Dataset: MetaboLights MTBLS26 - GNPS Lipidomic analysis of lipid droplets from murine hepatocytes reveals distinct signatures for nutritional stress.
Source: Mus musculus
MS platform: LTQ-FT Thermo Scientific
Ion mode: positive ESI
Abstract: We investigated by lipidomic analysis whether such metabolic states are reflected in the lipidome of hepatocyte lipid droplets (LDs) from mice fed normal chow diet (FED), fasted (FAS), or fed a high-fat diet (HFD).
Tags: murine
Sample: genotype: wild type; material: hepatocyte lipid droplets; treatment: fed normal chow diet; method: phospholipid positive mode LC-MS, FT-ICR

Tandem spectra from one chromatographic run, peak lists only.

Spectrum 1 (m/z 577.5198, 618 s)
265.204|100.0, 313.189|36.2, 239.121|31.3
247.162|29.5, 321.302|23.0, 503.462|15.5
149.152|11.1, 135.007|9.7, 151.053|9.1
165.081|8.2, 163.022|7.6, 559.428|7.2
221.088|7.1, 137.035|5.5

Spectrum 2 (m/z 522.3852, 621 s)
378.204|100.0, 377.244|38.9, 350.187|37.7
356.306|33.7, 349.141|23.7, 355.186|15.6
328.224|12.2, 327.334|8.0, 268.217|4.4
267.277|4.1

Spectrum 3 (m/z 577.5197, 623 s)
265.168|100.0, 313.185|43.5, 239.077|36.1
247.243|35.9, 321.244|34.1, 134.983|19.3
149.160|16.6, 503.476|12.9, 165.105|11.3
559.354|10.2, 221.063|10.2, 151.076|9.3
560.357|7.9, 137.077|7.0, 163.081|6.0
177.147|5.0, 295.354|4.8, 303.172|4.5

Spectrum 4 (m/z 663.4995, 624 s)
607.126|100.0, 631.533|35.4, 618.362|22.8
645.401|21.3, 284.293|18.0, 179.005|13.5
604.321|12.3, 393.223|10.6, 507.412|10.1
595.505|9.9, 223.232|9.3, 352.778|9.0
370.040|8.8, 607.779|8.4, 617.582|8.2
256.146|7.9, 184.050|7.7, 385.225|7.7
323.131|7.4, 175.137|7.4, 646.680|6.6
519.455|5.2, 633.182|4.8, 283.273|4.1

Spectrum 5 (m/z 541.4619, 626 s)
285.237|100.0, 267.234|72.6, 215.081|53.4
523.307|32.7, 284.111|25.8, 283.196|12.7
175.132|12.4, 197.157|11.9, 522.587|9.1
171.182|8.9, 257.191|8.5, 201.223|7.8
189.094|7.7, 177.137|7.6, 173.132|6.8
159.099|6.1, 229.279|6.1, 169.137|5.8
145.106|5.3, 199.130|5.3, 213.189|4.9
161.196|4.7, 185.194|4.6, 483.447|4.5
191.136|4.5, 255.273|4.4, 147.108|4.1

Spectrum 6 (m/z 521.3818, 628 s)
377.191|100.0, 349.130|44.8, 355.203|34.7
327.190|13.9, 267.240|7.1

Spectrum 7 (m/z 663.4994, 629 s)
607.435|100.0, 595.394|64.5, 645.764|31.6
551.353|27.6, 631.455|20.0, 589.404|19.5
534.951|14.4, 573.499|14.4, 618.318|13.2
541.579|12.6, 348.951|12.5, 616.508|11.5
603.680|11.4, 451.860|11.0, 522.319|9.9
164.952|9.9, 328.227|9.1, 628.000|6.8
341.273|6.3, 518.182|6.0, 490.273|6.0
237.182|5.8, 393.455|5.4, 646.364|5.0
273.182|5.0, 242.909|4.9, 619.364|4.9
291.364|4.9

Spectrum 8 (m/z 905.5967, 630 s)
600.394|100.0, 286.977|63.7, 645.525|33.3
837.556|22.1, 887.541|16.6, 605.562|14.0
623.682|13.2, 599.570|12.0, 884.290|11.4
648.321|10.3, 603.500|9.7, 288.111|9.6
283.035|9.1, 847.184|8.6, 270.132|5.4
818.410|5.1, 852.133|5.0, 873.595|4.6
312.971|4.3

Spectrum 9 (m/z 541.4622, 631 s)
285.240|100.0, 267.209|69.0, 215.067|45.8
523.220|44.3, 284.188|14.7, 159.124|9.0
197.164|8.9, 211.155|8.8, 283.175|7.9
173.101|7.0, 189.189|6.3, 524.195|6.1
303.252|5.8, 177.149|5.7, 157.023|5.2
257.213|5.0, 191.228|4.8, 229.167|4.3
213.226|4.0

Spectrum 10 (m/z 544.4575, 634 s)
383.257|100.0, 264.211|54.3, 327.151|46.7
446.451|32.6, 355.180|31.2, 526.522|4.5

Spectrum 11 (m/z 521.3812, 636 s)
377.202|100.0, 349.124|43.4, 355.227|29.6
327.315|15.3, 267.146|11.2, 265.327|5.0

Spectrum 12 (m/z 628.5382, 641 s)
341.271|100.0, 342.254|31.3, 369.262|12.3
269.175|6.0

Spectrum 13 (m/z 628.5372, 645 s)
341.256|100.0, 342.243|29.8, 369.259|13.2
269.169|6.6

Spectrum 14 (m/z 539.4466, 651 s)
283.157|100.0, 265.109|13.2, 521.438|10.2
213.193|6.1, 197.122|5.1, 241.078|4.6

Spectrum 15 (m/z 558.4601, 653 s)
540.353|100.0, 284.151|26.3, 283.206|20.6
302.164|9.3, 137.075|7.3, 301.193|5.6
191.191|5.1

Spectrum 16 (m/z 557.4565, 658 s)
539.351|100.0, 283.126|45.7, 301.136|13.3
137.008|11.1, 191.004|7.7, 205.074|4.5

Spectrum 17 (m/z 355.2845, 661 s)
154.984|100.0, 126.946|90.1, 94.962|32.7
267.038|32.3, 108.966|15.3, 137.084|14.3
81.043|5.7, 337.216|4.6

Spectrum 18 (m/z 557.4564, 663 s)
539.389|100.0, 283.163|49.4, 301.153|14.1
137.011|10.8, 191.081|9.0, 205.167|5.1

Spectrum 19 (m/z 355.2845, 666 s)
154.973|100.0, 126.982|95.9, 94.934|35.9
266.931|27.5, 108.986|14.5, 137.074|13.6
81.019|6.0, 85.028|4.2

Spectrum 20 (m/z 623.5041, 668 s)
313.199|100.0, 337.268|31.9, 169.091|18.6
183.126|16.5, 605.403|15.3, 171.105|14.4
209.089|14.4, 181.106|13.5, 367.175|13.1
239.127|13.0, 157.126|12.5, 185.127|12.4
223.204|12.2, 197.079|12.1, 159.117|11.5
144.930|11.4, 161.093|10.8, 199.143|10.6
213.176|10.5, 155.103|10.4, 201.161|10.3
461.382|10.2, 173.079|10.0, 225.055|9.3
165.085|9.0, 167.078|8.9, 211.132|8.7
237.184|8.7

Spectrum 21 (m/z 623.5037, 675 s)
313.206|100.0, 337.229|26.1, 461.249|24.0
169.115|21.7, 211.079|20.2, 185.036|17.7
183.164|17.1, 367.296|17.0, 156.955|16.2
171.086|16.0, 158.999|15.5, 199.098|15.1
197.027|14.6, 605.334|14.4, 213.195|14.3
201.143|14.2, 239.109|13.6, 173.018|12.7
223.134|12.4, 155.077|11.7, 165.088|11.7
181.120|11.7, 327.286|11.5, 237.199|10.3
143.056|10.2, 209.205|9.5, 187.178|9.3
145.063|8.7

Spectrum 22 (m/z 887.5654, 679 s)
829.447|100.0, 802.598|48.9, 627.489|33.6
834.959|24.7, 827.640|22.8, 395.320|21.7
477.579|19.2, 449.316|17.4, 509.326|15.0
869.677|14.2, 625.953|14.2, 801.056|14.0
437.364|6.8, 234.182|6.3, 759.545|5.9
799.636|5.7, 778.364|5.4, 589.636|5.4
812.000|5.2

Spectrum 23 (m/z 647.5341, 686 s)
183.969|100.0, 327.276|42.7, 328.222|23.2
630.419|19.4, 557.401|19.1, 629.304|19.0
285.203|17.0, 267.198|15.3, 485.565|15.1
173.186|12.4, 486.385|10.8, 503.474|9.6
363.238|8.1, 309.192|6.5, 615.315|6.5
579.634|6.3, 268.227|6.2, 601.546|6.2
589.228|5.3, 253.272|5.3, 321.177|4.8
279.221|4.7, 286.092|4.5, 265.180|4.4
175.183|4.4, 317.363|4.2, 587.542|4.2
601.043|4.2

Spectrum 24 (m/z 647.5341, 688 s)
184.080|100.0, 327.272|28.6, 629.475|25.9
503.343|21.2, 486.444|19.3, 285.223|19.2
328.186|17.5, 630.603|15.2, 201.009|8.4
490.989|7.5, 587.616|6.3, 586.998|6.1
589.647|6.0, 485.407|5.6, 385.098|5.2
583.650|5.1, 391.183|5.1, 571.002|4.6
187.094|4.3, 286.186|4.1

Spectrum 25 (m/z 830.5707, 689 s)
770.328|100.0, 771.508|78.2, 645.589|52.2
623.649|19.3, 743.419|18.5, 811.642|15.5
787.368|12.3, 573.466|10.5, 812.358|8.4
756.766|7.8, 707.857|5.7, 600.406|5.5
745.493|5.4, 208.054|5.2, 725.585|4.7
425.313|4.6, 255.228|4.3, 520.317|4.2

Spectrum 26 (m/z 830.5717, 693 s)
771.406|100.0, 770.399|90.3, 743.521|29.1
787.419|18.1, 645.450|16.6, 526.673|11.6
646.376|10.9, 552.227|7.6, 544.053|6.3
208.043|6.2, 812.588|6.2, 685.591|6.1
502.325|5.9, 686.330|5.7, 762.596|5.4
573.872|5.0, 669.501|4.4

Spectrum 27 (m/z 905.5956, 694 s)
286.956|100.0, 887.245|69.1, 837.527|55.5
859.820|19.7, 313.260|19.3, 283.080|13.8
599.947|13.8, 631.465|13.5, 559.277|13.3
487.133|12.8, 649.408|10.7, 605.767|10.5
577.135|9.6, 845.589|8.8, 372.237|8.2
789.500|8.1, 628.490|8.1, 841.582|7.9
478.145|7.6, 645.502|6.3, 887.909|5.9
287.909|4.1

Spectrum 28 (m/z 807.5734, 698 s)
183.979|100.0, 552.303|18.8, 184.897|15.4
487.210|6.7, 765.438|4.9

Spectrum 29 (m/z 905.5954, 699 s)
287.013|100.0, 837.352|62.9, 600.667|23.8
600.128|18.8, 487.258|11.8, 336.262|11.7
649.266|11.6, 282.993|11.5, 577.645|10.9
875.093|10.5, 511.227|10.1, 650.726|9.3
623.682|9.2, 845.314|8.6, 645.644|8.0
817.859|7.8, 888.507|7.6, 605.496|6.4
599.523|6.0, 744.593|5.8, 798.414|5.7
486.049|5.5, 258.954|5.2, 818.592|5.2
640.499|5.1, 631.683|5.1

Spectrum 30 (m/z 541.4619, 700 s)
267.111|100.0, 285.181|91.0, 215.216|73.5
523.575|35.0, 283.194|31.6, 284.237|19.7
211.185|18.0, 175.120|15.9, 159.139|13.7
201.229|12.3, 177.127|11.3, 173.203|9.0
189.122|8.1, 225.112|8.1, 303.264|7.9
243.116|7.2, 145.064|6.9, 191.152|6.8
187.221|6.4, 213.188|5.7, 161.115|5.4
239.260|4.8, 227.194|4.7, 229.071|4.6
197.019|4.0

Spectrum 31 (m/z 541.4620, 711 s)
285.249|100.0, 267.196|94.4, 215.112|83.4
523.277|51.7, 201.002|20.9, 284.302|17.1
211.113|16.3, 159.107|15.5, 173.050|13.3
175.177|13.1, 283.176|9.7, 225.013|8.5
257.170|8.2, 177.060|7.2, 183.102|7.1
189.099|6.4, 197.142|6.1, 303.300|5.5
203.142|5.4, 145.144|5.1, 311.382|4.9
266.230|4.8, 213.249|4.8, 302.311|4.4

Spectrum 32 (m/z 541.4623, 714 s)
285.269|100.0, 267.251|82.3, 215.091|77.9
523.325|56.7, 173.121|14.8, 159.040|13.7
211.211|11.6, 201.258|11.2, 283.908|9.7
171.127|9.1, 187.218|8.7, 189.080|8.7
229.003|7.4, 213.210|7.1, 133.136|6.2
185.038|6.1, 177.213|6.1, 283.277|5.9
197.160|5.7, 243.242|5.5, 161.138|5.3
175.110|5.3, 303.124|5.0, 386.407|4.5

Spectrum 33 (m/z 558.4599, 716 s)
540.348|100.0, 284.147|32.7, 283.185|24.0
137.004|8.4, 302.253|6.2, 191.067|5.8
301.256|4.5, 138.083|4.1

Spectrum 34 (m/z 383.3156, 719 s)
182.996|100.0, 126.960|95.5, 108.973|74.5
94.967|53.8, 155.050|42.7, 123.054|10.3
165.139|10.1, 136.994|6.6, 97.136|4.0
365.309|4.0

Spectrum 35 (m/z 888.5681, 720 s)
828.428|100.0, 830.522|46.1, 870.389|14.1
628.447|11.6, 606.319|7.3, 573.229|6.6
491.494|6.3, 487.322|6.1, 266.321|5.7
801.497|4.9

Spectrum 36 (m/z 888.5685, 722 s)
828.494|100.0, 830.575|97.1, 635.099|18.8
820.824|18.2, 606.817|15.3, 747.191|13.9
845.405|12.7, 870.732|12.7, 844.729|12.3
746.224|12.2, 344.142|11.6, 628.864|11.5
611.497|8.9, 601.597|8.6, 829.416|8.4
842.501|6.8, 776.091|5.1, 577.273|4.4
781.636|4.3, 767.818|4.2

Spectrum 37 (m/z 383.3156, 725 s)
182.995|100.0, 126.960|93.5, 108.957|78.1
94.972|55.7, 154.988|41.3, 122.982|13.2
165.129|8.3, 365.337|6.6, 96.997|4.4

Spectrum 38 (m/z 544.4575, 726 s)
383.265|100.0, 327.178|45.9, 355.188|29.2
264.218|9.7, 446.438|4.6

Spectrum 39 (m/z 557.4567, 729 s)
539.400|100.0, 283.158|50.3, 137.090|14.2
301.171|13.8, 191.042|10.3, 205.082|5.4

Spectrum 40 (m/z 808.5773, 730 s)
183.989|100.0, 552.210|58.7, 185.015|22.1
765.368|21.6, 480.210|21.1, 487.277|16.6
373.179|9.7, 185.946|8.3, 530.222|4.2

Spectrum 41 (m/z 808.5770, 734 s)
183.974|100.0, 552.303|48.8, 184.976|23.8
487.132|16.3, 480.338|13.7, 765.413|13.2
186.040|8.9, 373.298|8.4

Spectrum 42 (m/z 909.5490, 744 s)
649.442|100.0, 282.958|46.9, 627.432|10.8
341.251|5.4, 667.538|5.0

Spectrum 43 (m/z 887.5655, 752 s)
829.556|100.0, 627.481|47.2, 283.034|37.2
631.372|26.9, 607.308|14.4, 616.601|14.2
802.853|14.0, 285.307|13.9, 341.419|13.7
605.682|11.4, 828.951|11.3, 629.321|11.1
783.818|5.0

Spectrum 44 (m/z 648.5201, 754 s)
327.192|100.0, 287.171|40.1, 487.287|39.1
631.320|29.8, 269.174|19.0, 201.076|7.4
203.105|5.9

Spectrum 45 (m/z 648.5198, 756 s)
327.188|100.0, 287.142|40.2, 487.303|40.1
631.307|28.6, 269.154|22.0, 201.036|7.0
203.086|6.4

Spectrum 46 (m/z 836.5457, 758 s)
552.177|100.0, 487.212|39.0, 793.527|37.2
508.246|20.3, 580.094|14.2, 651.437|11.7
738.379|11.5, 553.227|9.1, 778.452|8.1
554.408|6.3, 713.592|5.1, 373.326|4.7
776.671|4.2

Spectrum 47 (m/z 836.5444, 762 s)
552.316|100.0, 487.351|51.2, 508.292|51.0
793.803|25.0, 580.207|24.7, 651.571|24.0
793.160|14.3, 554.333|14.0, 776.462|8.0
696.673|6.3, 509.134|6.2, 580.781|5.9
506.677|5.6, 738.598|5.6, 413.140|5.5
778.500|4.8, 530.320|4.7, 818.581|4.4

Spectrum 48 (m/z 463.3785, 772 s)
319.197|100.0, 263.161|97.9, 126.937|47.5
245.130|37.6, 201.048|33.4, 163.023|28.5
120.964|28.4, 175.069|26.3, 135.016|24.8
149.014|24.4, 132.977|20.6, 161.065|19.7
109.003|18.9, 177.076|18.5, 147.024|18.0
189.046|16.8, 389.302|15.6, 118.946|14.2
122.958|12.6, 301.162|10.5, 158.996|9.9
106.950|9.5, 136.998|9.2, 249.202|8.7
144.996|8.6, 185.036|8.5, 171.016|7.9
131.098|7.8

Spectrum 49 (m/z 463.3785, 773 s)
319.206|100.0, 263.151|90.9, 126.957|41.3
245.150|36.7, 120.963|27.8, 175.063|27.0
163.037|26.8, 201.055|26.8, 149.040|25.2
161.036|22.1, 134.991|21.9, 389.276|17.2
132.993|16.7, 147.005|16.4, 108.971|16.2
189.079|15.1, 177.158|14.8, 123.007|13.7
301.204|12.5, 118.970|12.0, 249.070|11.3
131.006|10.0, 185.109|9.6, 137.043|8.7
203.060|8.5, 107.051|7.9, 199.041|7.5
145.010|6.5

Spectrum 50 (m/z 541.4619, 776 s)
267.133|100.0, 215.182|89.3, 285.126|72.3
523.403|24.1, 243.182|13.5, 211.063|13.5
159.097|12.6, 201.154|12.3, 175.189|11.2
187.166|11.2, 303.268|9.9, 173.152|8.5
225.136|8.2, 145.145|7.8, 189.122|7.6
177.140|7.6, 213.105|7.3, 185.153|6.5
197.144|6.2, 132.987|6.2, 284.153|6.1
229.080|5.9, 171.171|5.5, 227.148|5.0
169.071|4.9, 255.291|4.8, 183.100|4.6
161.024|4.3

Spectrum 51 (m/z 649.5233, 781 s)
327.168|100.0, 287.160|39.8, 487.263|27.5
328.191|27.4, 488.268|24.4, 631.335|20.3
269.190|20.0, 632.333|16.7, 288.141|12.4
201.084|7.6, 203.099|6.3, 270.177|6.1
